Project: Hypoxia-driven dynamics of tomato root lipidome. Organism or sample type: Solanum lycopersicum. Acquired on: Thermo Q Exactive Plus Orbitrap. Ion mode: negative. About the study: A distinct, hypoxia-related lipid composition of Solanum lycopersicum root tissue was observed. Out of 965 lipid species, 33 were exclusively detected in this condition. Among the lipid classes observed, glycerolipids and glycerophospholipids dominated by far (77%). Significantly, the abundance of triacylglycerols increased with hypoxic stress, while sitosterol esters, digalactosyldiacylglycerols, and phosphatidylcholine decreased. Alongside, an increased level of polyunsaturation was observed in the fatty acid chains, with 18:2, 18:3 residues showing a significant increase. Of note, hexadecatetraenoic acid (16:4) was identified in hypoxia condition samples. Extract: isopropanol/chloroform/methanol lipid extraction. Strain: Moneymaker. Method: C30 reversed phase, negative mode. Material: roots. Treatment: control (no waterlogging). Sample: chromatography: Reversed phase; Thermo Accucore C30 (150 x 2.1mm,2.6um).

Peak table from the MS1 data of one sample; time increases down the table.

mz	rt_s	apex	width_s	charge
768.6731	1477	6.3e4	11	1
370.2221	1478	6.6e5	25	1
101.9324	1478	4.4e5	24	-
189.9205	1478	2.7e5	25	-
415.2243	1478	2.4e5	25	1
597.1892	1478	2.1e5	13	1
112.9450	1478	2.1e5	19	-
130.9278	1478	2.0e5	25	-
926.6865	1478	1.5e5	6	1
160.9783	1478	1.4e5	26	-
118.9352	1478	1.2e5	25	-
644.1811	1478	1.0e5	22	1
193.0378	1478	9.3e4	247	-
115.8786	1478	8.4e4	25	-
158.9090	1478	7.9e4	25	-
483.1962	1478	6.7e4	22	-
226.9783	1480	6.0e5	10	1
113.9249	1480	5.6e5	25	-
114.9328	1480	4.6e5	25	-
133.9224	1480	4.4e5	25	-
159.9779	1480	4.3e5	25	-
160.9729	1480	3.7e5	25	-
142.9279	1480	3.0e5	25	-
437.2060	1480	2.5e5	21	1
551.1991	1480	2.4e5	13	1
112.9810	1480	2.1e5	25	-
160.9174	1480	1.9e5	22	-
997.7483	1480	1.9e5	8	1
726.6625	1480	1.4e5	6	1
433.3691	1480	1.2e5	25	1
248.9604	1480	1.1e5	11	-
407.1691	1480	1.1e5	13	-
184.8891	1480	9.7e4	24	-
101.9228	1480	9.6e4	25	-
158.9813	1480	9.0e4	8	-
158.9691	1480	8.7e4	15	-
176.9125	1480	8.1e4	26	-
112.9977	1480	7.5e4	11	-
160.9901	1480	7.5e4	24	-
334.8550	1480	7.5e4	21	-
128.9274	1480	7.5e4	24	-
161.8931	1480	6.8e4	24	-
199.8505	1480	6.7e4	22	-
101.9401	1480	6.5e4	24	-
299.9194	1480	6.4e4	24	-
583.1366	1480	6.1e4	11	-
173.9254	1480	6.0e4	25	-
845.6518	1482	1.4e5	8	1
564.5365	1483	1.0e5	6	-
852.6395	1486	7.2e4	11	-
871.6678	1487	5.9e5	17	1
113.0230	1487	1.7e5	4	-
738.6626	1487	4.3e5	8	1
239.0598	1487	7.0e4	5	-
828.6498	1491	2.6e5	8	1
613.5571	1493	5.2e5	9	1
138.0185	1493	3.0e5	18	-
114.9328	1493	3.0e5	7	-
148.9178	1493	2.2e5	760	-
112.9971	1493	6.5e4	19	-
942.7176	1494	4.0e5	9	1
597.1892	1494	2.8e5	16	1
551.1992	1494	2.4e5	16	-
112.9458	1494	2.3e5	10	-
115.9235	1494	7.0e4	12	-
583.1365	1494	6.4e4	16	-
221.8785	1496	1.5e5	18	-
190.8877	1496	1.5e5	19	-
102.9306	1496	9.6e4	16	-
127.0388	1496	7.6e4	29	-
115.8797	1496	5.9e4	12	-
114.9328	1497	3.8e5	15	-
112.9800	1497	2.8e5	11	-
189.9205	1497	2.4e5	173	-
158.9675	1497	8.8e4	14	-
980.7697	1497	7.3e4	6	1
115.9151	1497	7.2e4	15	-
115.9602	1497	7.0e4	22	-
199.8506	1497	6.9e4	13	-
158.8920	1497	6.6e4	8	-
101.9401	1497	6.5e4	22	-
284.8672	1497	6.0e4	13	-
180.8833	1497	6.0e4	16	-
145.9226	1499	6.3e5	21	-
113.9249	1499	5.2e5	19	-
258.9010	1499	3.7e5	15	-
101.9324	1499	3.3e5	21	-
100.9246	1499	3.0e5	21	1
236.0828	1499	2.5e5	394	-
220.8772	1499	2.2e5	18	-
213.9103	1499	2.0e5	15	-
216.8793	1499	1.9e5	18	-
180.9725	1499	1.3e5	16	-
210.9161	1499	1.1e5	15	-
157.9001	1499	1.1e5	19	-
118.9352	1499	1.0e5	22	-
334.8550	1499	1.0e5	11	-
294.9505	1499	8.3e4	13	-
330.8572	1499	7.8e4	15	-
280.8984	1499	7.5e4	11	-
